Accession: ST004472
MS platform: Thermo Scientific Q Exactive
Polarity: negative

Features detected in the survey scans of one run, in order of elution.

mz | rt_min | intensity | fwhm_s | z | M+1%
239.129 | 2.25 | 6.2e4 | 6 | 1 | 14
497.167 | 2.25 | 3.0e4 | 6 | - | -
155.063 | 2.25 | 1.1e4 | 36 | - | -
173.118 | 2.25 | 8.5e3 | 11 | - | -
163.076 | 2.25 | 8.2e3 | 15 | - | -
178.037 | 2.25 | 8.1e3 | 10 | - | -
169.123 | 2.25 | 7.5e3 | 4 | - | -
207.012 | 2.26 | 8.4e4 | 6 | - | -
565.520 | 2.26 | 5.0e4 | 6 | 1 | 32
241.072 | 2.26 | 3.0e4 | 6 | - | -
125.900 | 2.26 | 2.8e4 | 21 | - | -
184.991 | 2.26 | 1.5e4 | 8 | - | -
341.269 | 2.26 | 1.5e4 | 4 | - | -
579.499 | 2.27 | 5.7e4 | 7 | 1 | 33
596.333 | 2.27 | 2.3e4 | 10 | - | -
269.131 | 2.27 | 1.7e4 | 5 | - | -
451.452 | 2.27 | 1.4e4 | 6 | - | -
117.928 | 2.27 | 1.2e4 | 18 | - | -
116.972 | 2.27 | 1.2e4 | 17 | - | -
493.498 | 2.27 | 1.1e4 | 5 | - | -
109.015 | 2.27 | 8.3e3 | 8 | - | -
174.954 | 2.28 | 1.7e4 | 71 | - | -
199.007 | 2.28 | 1.7e4 | 6 | - | -
225.149 | 2.28 | 1.4e4 | 79 | - | -
107.050 | 2.28 | 1.2e4 | 30 | - | -
137.027 | 2.28 | 1.2e4 | 27 | - | -
178.025 | 2.28 | 8.7e3 | 5 | - | -
185.027 | 2.30 | 1.3e4 | 5 | - | -
299.259 | 2.30 | 1.1e4 | 4 | - | -
158.911 | 2.31 | 2.8e4 | 13 | - | -
409.405 | 2.31 | 2.2e4 | 8 | - | -
313.238 | 2.31 | 1.9e4 | 5 | - | -
273.134 | 2.31 | 1.3e4 | 5 | - | -
265.037 | 2.31 | 1.2e4 | 18 | - | -
644.510 | 2.31 | 1.2e4 | 5 | - | -
625.541 | 2.31 | 1.2e4 | 4 | - | -
235.121 | 2.31 | 1.2e4 | 17 | - | -
170.082 | 2.31 | 1.1e4 | 13 | - | -
95.976 | 2.31 | 9.2e3 | 12 | - | -
192.981 | 2.31 | 9.0e3 | 3 | - | -
271.228 | 2.32 | 1.7e4 | 6 | - | -
78.967 | 2.32 | 9.9e3 | 8 | - | -
171.832 | 2.32 | 9.8e3 | 5 | - | -
127.015 | 2.32 | 9.7e3 | 4 | - | -
92.928 | 2.32 | 9.5e3 | 10 | - | -
82.954 | 2.33 | 5.5e4 | 9 | - | -
159.914 | 2.33 | 4.4e4 | 9 | - | -
156.913 | 2.33 | 4.2e4 | 13 | - | -
84.951 | 2.33 | 1.8e4 | 9 | - | -
157.914 | 2.34 | 7.5e4 | 10 | - | -
158.913 | 2.34 | 7.2e4 | 13 | - | -
154.915 | 2.34 | 6.2e4 | 10 | - | -
162.916 | 2.34 | 4.5e4 | 10 | - | -
171.012 | 2.34 | 3.2e4 | 6 | - | -
160.911 | 2.34 | 2.6e4 | 14 | - | -
381.374 | 2.34 | 2.3e4 | 7 | - | -
395.389 | 2.34 | 2.2e4 | 6 | - | -
176.983 | 2.34 | 9.7e3 | 5 | - | -
254.961 | 2.34 | 7.9e3 | 12 | - | -
367.358 | 2.35 | 7.7e4 | 6 | 1 | 24
353.342 | 2.35 | 2.1e4 | 6 | - | -
277.144 | 2.35 | 1.4e4 | 7 | - | -
82.030 | 2.35 | 9.6e3 | 20 | - | -
132.923 | 2.35 | 8.7e3 | 5 | - | -
287.084 | 2.37 | 1.4e4 | 4 | - | -
278.000 | 2.38 | 7.1e4 | 25 | - | -
118.975 | 2.38 | 1.2e4 | 17 | - | -
325.311 | 2.39 | 6.1e4 | 8 | 1 | 24
124.984 | 2.39 | 4.5e4 | 6 | - | -
136.891 | 2.39 | 2.7e4 | 21 | - | -
337.311 | 2.39 | 2.4e4 | 6 | - | -
365.342 | 2.39 | 1.5e4 | 4 | - | -
235.134 | 2.39 | 1.5e4 | 5 | - | -
293.016 | 2.39 | 1.3e4 | 8 | - | -
121.944 | 2.39 | 1.1e4 | 4 | - | -
440.872 | 2.39 | 1.1e4 | 17 | - | -
269.139 | 2.40 | 3.8e4 | 11 | - | -
183.037 | 2.40 | 1.9e4 | 5 | - | -
210.999 | 2.40 | 1.5e4 | 11 | - | -
169.025 | 2.40 | 1.5e4 | 81 | - | -
425.363 | 2.40 | 1.3e4 | 4 | - | -
136.016 | 2.40 | 1.3e4 | 17 | - | -
518.849 | 2.40 | 1.1e4 | 13 | - | -
425.123 | 2.40 | 1.1e4 | 5 | - | -
548.015 | 2.40 | 7.8e3 | 5 | - | -
297.280 | 2.41 | 8.0e4 | 5 | - | -
339.927 | 2.41 | 7.6e4 | 6 | - | -
357.938 | 2.41 | 3.5e4 | 7 | - | -
99.020 | 2.41 | 1.9e4 | 14 | - | -
111.009 | 2.41 | 1.7e4 | 23 | - | -
74.032 | 2.41 | 1.4e4 | 22 | - | -
390.177 | 2.41 | 1.4e4 | 4 | - | -
210.150 | 2.41 | 1.3e4 | 8 | - | -
73.012 | 2.41 | 1.2e4 | 5 | - | -
155.021 | 2.41 | 1.1e4 | 8 | - | -
331.267 | 2.41 | 1.0e4 | 22 | - | -
147.028 | 2.41 | 1.0e4 | 4 | - | -
118.004 | 2.42 | 6.0e4 | 46 | - | -
118.918 | 2.42 | 4.0e4 | 11 | - | -
309.279 | 2.42 | 3.9e4 | 5 | - | -
303.997 | 2.42 | 2.7e4 | 4 | - | -
194.093 | 2.42 | 1.7e4 | 81 | - | -
331.126 | 2.42 | 1.5e4 | 6 | - | -
111.979 | 2.42 | 1.3e4 | 6 | - | -
378.945 | 2.42 | 1.3e4 | 16 | - | -
117.001 | 2.42 | 1.2e4 | 16 | - | -
355.187 | 2.42 | 1.2e4 | 5 | - | -
190.037 | 2.42 | 1.2e4 | 5 | - | -
175.124 | 2.42 | 1.1e4 | 17 | - | -
134.894 | 2.43 | 9.8e4 | 20 | - | -
421.272 | 2.43 | 4.4e4 | 5 | - | -
95.010 | 2.43 | 3.1e4 | 7 | - | -
417.904 | 2.43 | 2.5e4 | 7 | - | -
381.974 | 2.43 | 2.1e4 | 5 | - | -
365.267 | 2.43 | 2.1e4 | 3 | - | -
353.306 | 2.43 | 2.1e4 | 5 | - | -
332.916 | 2.43 | 2.0e4 | 18 | - | -
70.942 | 2.43 | 1.9e4 | 2 | - | -
111.013 | 2.43 | 1.7e4 | 6 | - | -
157.024 | 2.43 | 1.5e4 | 63 | - | -
329.922 | 2.43 | 1.5e4 | 3 | - | -
312.908 | 2.44 | 5.5e4 | 15 | - | -
329.269 | 2.44 | 5.4e4 | 4 | - | -
380.905 | 2.44 | 2.5e4 | 4 | - | -
190.051 | 2.44 | 2.3e4 | 5 | - | -
126.950 | 2.44 | 2.3e4 | 6 | - | -
185.045 | 2.44 | 2.2e4 | 5 | - | -
395.258 | 2.44 | 1.9e4 | 5 | - | -
151.948 | 2.44 | 1.7e4 | 6 | - | -
213.149 | 2.44 | 1.7e4 | 8 | - | -
155.947 | 2.44 | 1.6e4 | 22 | - | -
150.019 | 2.45 | 4.7e4 | 17 | - | -
193.910 | 2.45 | 4.2e4 | 17 | - | -
388.155 | 2.45 | 3.4e4 | 9 | - | -
121.072 | 2.45 | 3.3e4 | 5 | - | -
335.902 | 2.45 | 3.3e4 | 6 | - | -
251.148 | 2.45 | 2.7e4 | 5 | - | -
84.020 | 2.45 | 2.6e4 | 41 | - | -
221.030 | 2.45 | 2.6e4 | 26 | - | -
127.076 | 2.45 | 2.2e4 | 4 | - | -
369.301 | 2.45 | 2.0e4 | 3 | - | -
93.034 | 2.46 | 7.4e4 | 38 | - | -
252.979 | 2.46 | 3.8e4 | 5 | - | -
337.898 | 2.46 | 3.8e4 | 5 | - | -
284.940 | 2.46 | 3.7e4 | 8 | - | -
295.085 | 2.46 | 3.5e4 | 17 | - | -
172.142 | 2.46 | 3.4e4 | 6 | - | -
510.129 | 2.46 | 2.7e4 | 3 | - | -
167.071 | 2.46 | 2.6e4 | 8 | - | -
314.905 | 2.46 | 2.4e4 | 6 | - | -
144.111 | 2.46 | 2.3e4 | 67 | - | -
307.134 | 2.46 | 2.3e4 | 2 | - | -
284.114 | 2.47 | 8.7e4 | 6 | - | -
309.170 | 2.47 | 8.0e4 | 5 | - | -
185.118 | 2.47 | 4.4e4 | 4 | - | -
337.236 | 2.47 | 3.3e4 | 4 | - | -
266.078 | 2.47 | 3.0e4 | 15 | - | -
113.035 | 2.47 | 2.9e4 | 9 | - | -
537.488 | 2.47 | 2.7e4 | 3 | - | -
375.257 | 2.47 | 2.3e4 | 4 | - | -
186.077 | 2.47 | 2.2e4 | 26 | - | -
393.241 | 2.47 | 9.3e4 | 6 | - | -
879.800 | 2.47 | 8.4e4 | 5 | 1 | 84
187.097 | 2.47 | 7.3e4 | 6 | - | -
112.971 | 2.47 | 5.7e4 | 12 | - | -
301.238 | 2.47 | 4.7e4 | 5 | - | -
99.926 | 2.47 | 3.8e4 | 8 | - | -
267.232 | 2.47 | 2.9e4 | 5 | - | -
173.081 | 2.47 | 2.8e4 | 5 | - | -
393.267 | 2.47 | 2.3e4 | 3 | - | -
96.985 | 2.47 | 2.3e4 | 15 | - | -
239.201 | 2.47 | 1.2e4 | 10 | - | -
659.528 | 2.48 | 8.5e4 | 8 | - | -
108.021 | 2.48 | 4.9e4 | 33 | - | -
206.996 | 2.48 | 4.3e4 | 8 | - | -
271.227 | 2.48 | 2.4e4 | 3 | - | -
235.181 | 2.49 | 9.5e4 | 16 | - | -
232.924 | 2.49 | 6.2e4 | 14 | - | -
258.240 | 2.49 | 3.5e4 | 5 | - | -
141.067 | 2.49 | 3.3e4 | 10 | - | -
134.866 | 2.49 | 2.6e4 | 14 | - | -
133.048 | 2.49 | 2.4e4 | 8 | - | -
136.040 | 2.50 | 5.3e4 | 80 | - | -
915.597 | 2.50 | 3.6e4 | 8 | - | -
225.186 | 2.50 | 3.1e4 | 6 | - | -
356.171 | 2.51 | 9.3e4 | 5 | - | -
213.015 | 2.51 | 6.7e4 | 17 | - | -
156.998 | 2.51 | 6.1e4 | 43 | - | -
655.421 | 2.51 | 5.5e4 | 9 | - | -
269.088 | 2.51 | 4.6e4 | 5 | - | -
409.311 | 2.51 | 4.1e4 | 6 | - | -
134.865 | 2.51 | 4.1e4 | 23 | - | -
572.261 | 2.51 | 3.9e4 | 3 | - | -
674.521 | 2.51 | 3.8e4 | 3 | - | -
614.498 | 2.52 | 6.7e4 | 9 | - | -
610.504 | 2.52 | 6.6e4 | 6 | 1 | 36
671.526 | 2.52 | 6.1e4 | 7 | - | -
168.041 | 2.52 | 5.2e4 | 11 | - | -
645.486 | 2.52 | 4.7e4 | 3 | 1 | 60
861.682 | 2.52 | 4.4e4 | 2 | - | -
133.991 | 2.52 | 3.9e4 | 6 | - | -
165.055 | 2.52 | 2.2e4 | 21 | - | -
680.320 | 2.53 | 7.1e4 | 3 | - | -
567.499 | 2.53 | 7.1e4 | 7 | 1 | 51
743.193 | 2.53 | 6.7e4 | 7 | 1 | 58
313.931 | 2.53 | 5.0e4 | 7 | - | -
311.099 | 2.53 | 4.3e4 | 8 | - | -
89.043 | 2.53 | 3.6e4 | 8 | - | -
145.050 | 2.53 | 3.4e4 | 6 | - | -
679.509 | 2.53 | 3.2e4 | 5 | - | -
199.134 | 2.53 | 3.1e4 | 10 | - | -
585.509 | 2.54 | 8.9e4 | 9 | 1 | 40
253.123 | 2.54 | 8.6e4 | 5 | - | -
237.080 | 2.54 | 8.3e4 | 8 | - | -
669.173 | 2.54 | 8.1e4 | 6 | - | -
151.040 | 2.54 | 7.8e4 | 21 | - | -
699.578 | 2.54 | 7.2e4 | 8 | 1 | 57
817.211 | 2.54 | 6.3e4 | 5 | 1 | 74
698.564 | 2.54 | 6.0e4 | 7 | - | -
571.457 | 2.54 | 5.7e4 | 8 | - | -
272.883 | 2.54 | 5.4e4 | 14 | - | -
774.590 | 2.54 | 5.3e4 | 7 | - | -
647.502 | 2.54 | 5.0e4 | 6 | - | -
609.510 | 2.54 | 4.1e4 | 6 | - | -
449.149 | 2.54 | 3.8e4 | 5 | - | -
94.951 | 2.54 | 3.6e4 | 27 | - | -
689.536 | 2.54 | 3.5e4 | 5 | - | -
226.065 | 2.54 | 3.4e4 | 10 | - | -
268.130 | 2.54 | 3.2e4 | 6 | - | -
505.051 | 2.55 | 9.1e4 | 11 | 1 | 50
587.415 | 2.55 | 6.6e4 | 6 | - | -
300.043 | 2.55 | 6.3e4 | 10 | - | -
155.082 | 2.55 | 5.0e4 | 18 | - | -
732.561 | 2.55 | 4.8e4 | 9 | - | -
156.005 | 2.55 | 4.6e4 | 69 | - | -
473.399 | 2.55 | 4.6e4 | 6 | - | -
120.056 | 2.55 | 4.1e4 | 93 | - | -
191.009 | 2.55 | 3.5e4 | 14 | - | -
703.563 | 2.55 | 3.5e4 | 7 | - | -
180.037 | 2.55 | 3.4e4 | 4 | - | -
519.103 | 2.56 | 7.2e4 | 6 | - | -
239.129 | 2.56 | 6.0e4 | 11 | - | -
128.035 | 2.56 | 4.8e4 | 2 | - | -
316.057 | 2.56 | 4.7e4 | 9 | - | -
295.227 | 2.56 | 4.7e4 | 9 | - | -
745.191 | 2.56 | 4.5e4 | 5 | - | -
595.155 | 2.56 | 4.4e4 | 4 | - | -
313.042 | 2.56 | 4.4e4 | 7 | - | -
601.432 | 2.56 | 4.3e4 | 4 | - | -
491.053 | 2.56 | 4.0e4 | 5 | - | -
221.082 | 2.56 | 3.6e4 | 4 | - | -
251.148 | 2.56 | 3.4e4 | 8 | - | -
667.551 | 2.56 | 3.2e4 | 8 | - | -
769.555 | 2.56 | 3.1e4 | 6 | - | -
461.079 | 2.56 | 3.1e4 | 3 | - | -
656.082 | 2.57 | 7.9e4 | 10 | 1 | 43
704.531 | 2.57 | 6.7e4 | 7 | - | -
156.001 | 2.57 | 6.6e4 | 37 | - | -
264.160 | 2.57 | 4.6e4 | 7 | - | -
643.515 | 2.57 | 4.3e4 | 9 | - | -
119.035 | 2.57 | 4.1e4 | 8 | - | -
758.623 | 2.57 | 3.9e4 | 8 | - | -
579.069 | 2.57 | 3.7e4 | 6 | - | -
521.100 | 2.57 | 3.3e4 | 6 | - | -
110.024 | 2.57 | 3.1e4 | 16 | - | -
341.073 | 2.57 | 3.1e4 | 5 | - | -
191.107 | 2.58 | 6.8e4 | 17 | - | -
226.061 | 2.58 | 6.3e4 | 11 | - | -
616.450 | 2.58 | 4.1e4 | 7 | - | -
615.512 | 2.58 | 4.1e4 | 7 | - | -
324.181 | 2.58 | 3.3e4 | 4 | - | -
185.081 | 2.58 | 3.3e4 | 8 | - | -
659.563 | 2.58 | 2.8e4 | 7 | - | -
166.051 | 2.58 | 2.8e4 | 8 | - | -
655.022 | 2.59 | 6.9e4 | 3 | - | -
371.120 | 2.59 | 4.0e4 | 7 | - | -
317.054 | 2.59 | 3.8e4 | 9 | - | -
267.054 | 2.59 | 3.5e4 | 9 | - | -
135.031 | 2.59 | 3.4e4 | 11 | - | -
149.064 | 2.59 | 3.1e4 | 6 | - | -
297.210 | 2.59 | 2.7e4 | 9 | - | -
239.941 | 2.59 | 2.4e4 | 5 | - | -
651.604 | 2.60 | 8.5e4 | 7 | 1 | 49
168.030 | 2.60 | 8.1e4 | 7 | - | -
387.060 | 2.60 | 7.1e4 | 7 | - | -
243.053 | 2.60 | 6.5e4 | 7 | - | -
670.570 | 2.60 | 5.8e4 | 9 | - | -
142.051 | 2.60 | 4.2e4 | 5 | - | -
255.196 | 2.60 | 4.1e4 | 4 | - | -
711.614 | 2.60 | 3.6e4 | 6 | - | -
268.130 | 2.60 | 3.1e4 | 3 | - | -
188.905 | 2.60 | 3.0e4 | 5 | - | -
127.040 | 2.60 | 2.8e4 | 3 | - | -
686.557 | 2.60 | 2.7e4 | 4 | - | -
503.268 | 2.60 | 2.4e4 | 3 | - | -
656.092 | 2.61 | 6.5e4 | 3 | - | -
757.619 | 2.61 | 6.5e4 | 11 | - | -
145.040 | 2.61 | 5.6e4 | 16 | - | -
563.552 | 2.61 | 4.5e4 | 6 | - | -
507.102 | 2.61 | 3.9e4 | 4 | - | -
388.224 | 2.61 | 3.7e4 | 6 | - | -
139.023 | 2.61 | 3.6e4 | 5 | - | -
120.045 | 2.61 | 2.7e4 | 11 | - | -
194.082 | 2.61 | 2.6e4 | 3 | - | -
299.259 | 2.62 | 8.8e4 | 7 | - | -
288.909 | 2.62 | 4.2e4 | 14 | - | -
227.058 | 2.62 | 4.1e4 | 12 | - | -
598.130 | 2.62 | 4.1e4 | 6 | - | -
229.009 | 2.62 | 3.4e4 | 9 | - | -
123.056 | 2.62 | 2.9e4 | 3 | - | -
637.174 | 2.62 | 2.7e4 | 3 | - | -
157.050 | 2.62 | 2.5e4 | 6 | - | -
535.520 | 2.63 | 5.7e4 | 6 | - | -
672.148 | 2.63 | 4.2e4 | 8 | - | -
524.111 | 2.63 | 3.9e4 | 5 | - | -
161.035 | 2.63 | 3.8e4 | 89 | - | -
119.034 | 2.63 | 3.5e4 | 3 | - | -
300.968 | 2.64 | 3.8e4 | 2 | - | -
121.072 | 2.64 | 3.7e4 | 8 | - | -
249.149 | 2.64 | 3.2e4 | 5 | - | -
91.030 | 2.64 | 3.1e4 | 6 | - | -
537.113 | 2.64 | 3.0e4 | 5 | - | -
106.041 | 2.65 | 7.7e4 | 80 | - | -
155.027 | 2.65 | 6.0e4 | 26 | - | -
167.009 | 2.65 | 5.1e4 | 10 | - | -
358.067 | 2.65 | 4.6e4 | 5 | - | -
507.084 | 2.65 | 4.5e4 | 5 | - | -
824.144 | 2.65 | 4.2e4 | 3 | - | -
141.092 | 2.65 | 4.0e4 | 6 | - | -
655.068 | 2.65 | 3.6e4 | 6 | - | -
144.020 | 2.65 | 3.3e4 | 42 | - | -
450.092 | 2.65 | 3.2e4 | 3 | - | -
88.004 | 2.65 | 2.4e4 | 6 | - | -
343.170 | 2.66 | 5.9e4 | 5 | - | -
329.152 | 2.66 | 5.5e4 | 5 | - | -
168.037 | 2.66 | 5.4e4 | 7 | - | -
336.327 | 2.66 | 5.2e4 | 3 | - | -
252.884 | 2.66 | 4.3e4 | 2 | - | -
108.021 | 2.66 | 4.0e4 | 3 | - | -
95.010 | 2.66 | 3.9e4 | 12 | - | -
195.905 | 2.66 | 2.8e4 | 3 | - | -
126.950 | 2.66 | 2.4e4 | 3 | - | -
164.035 | 2.67 | 8.6e4 | 10 | - | -
86.025 | 2.67 | 8.4e4 | 39 | - | -
254.882 | 2.67 | 5.7e4 | 3 | - | -
252.978 | 2.67 | 5.5e4 | 6 | - | -
373.099 | 2.67 | 4.7e4 | 4 | - | -
459.369 | 2.67 | 4.4e4 | 3 | - | -
235.121 | 2.67 | 3.4e4 | 6 | - | -
122.975 | 2.68 | 9.7e4 | 6 | - | -
209.934 | 2.68 | 8.4e4 | 4 | - | -
317.072 | 2.68 | 7.5e4 | 14 | - | -
416.022 | 2.68 | 7.2e4 | 3 | - | -
232.979 | 2.68 | 6.7e4 | 9 | - | -
234.150 | 2.68 | 6.6e4 | 6 | - | -
352.213 | 2.68 | 6.6e4 | 15 | - | -
224.165 | 2.68 | 5.6e4 | 13 | - | -
598.515 | 2.68 | 5.4e4 | 8 | - | -
626.547 | 2.68 | 5.2e4 | 9 | - | -
449.043 | 2.68 | 5.1e4 | 12 | - | -
147.020 | 2.68 | 4.7e4 | 7 | - | -
180.981 | 2.68 | 3.5e4 | 3 | - | -
75.962 | 2.68 | 3.5e4 | 10 | - | -
243.035 | 2.68 | 2.9e4 | 7 | - | -
581.049 | 2.68 | 9.9e4 | 4 | 1 | 29
431.032 | 2.68 | 9.1e4 | 9 | - | -
163.015 | 2.68 | 8.1e4 | 9 | - | -
571.497 | 2.68 | 7.8e4 | 3 | - | -
529.447 | 2.68 | 7.7e4 | 6 | - | -
420.249 | 2.68 | 7.6e4 | 5 | - | -
360.047 | 2.68 | 6.7e4 | 3 | - | -
538.254 | 2.68 | 6.7e4 | 2 | - | -
477.370 | 2.68 | 6.5e4 | 4 | - | -
209.154 | 2.68 | 6.2e4 | 5 | - | -
362.172 | 2.68 | 6.1e4 | 6 | - | -
687.130 | 2.68 | 5.6e4 | 7 | - | -
479.337 | 2.68 | 5.2e4 | 3 | - | -
121.014 | 2.68 | 4.7e4 | 17 | - | -
91.957 | 2.68 | 4.6e4 | 14 | - | -
217.011 | 2.68 | 4.6e4 | 17 | - | -
613.111 | 2.69 | 9.4e4 | 2 | - | -
104.458 | 2.69 | 7.2e4 | 7 | - | -
173.957 | 2.69 | 6.8e4 | 9 | - | -
302.165 | 2.69 | 5.9e4 | 2 | - | -
432.340 | 2.70 | 9.7e4 | 7 | - | -
524.269 | 2.70 | 9.6e4 | 2 | - | -
819.581 | 2.70 | 9.2e4 | 2 | - | -
99.006 | 2.70 | 8.6e4 | 6 | - | -
300.029 | 2.70 | 7.7e4 | 2 | - | -
136.026 | 2.70 | 7.6e4 | 4 | - | -
395.524 | 2.72 | 6.2e4 | 3 | - | -
271.227 | 2.73 | 7.3e4 | 7 | - | -
206.020 | 2.73 | 5.3e4 | 7 | - | -
112.015 | 2.74 | 7.1e4 | 7 | - | -
118.918 | 2.74 | 6.5e4 | 9 | - | -
100.856 | 2.74 | 5.8e4 | 9 | - | -
96.960 | 2.75 | 7.9e4 | 11 | - | -
325.184 | 2.75 | 7.8e4 | 5 | - | -
85.155 | 2.75 | 6.4e4 | 6 | - | -
148.040 | 2.75 | 5.8e4 | 22 | - | -
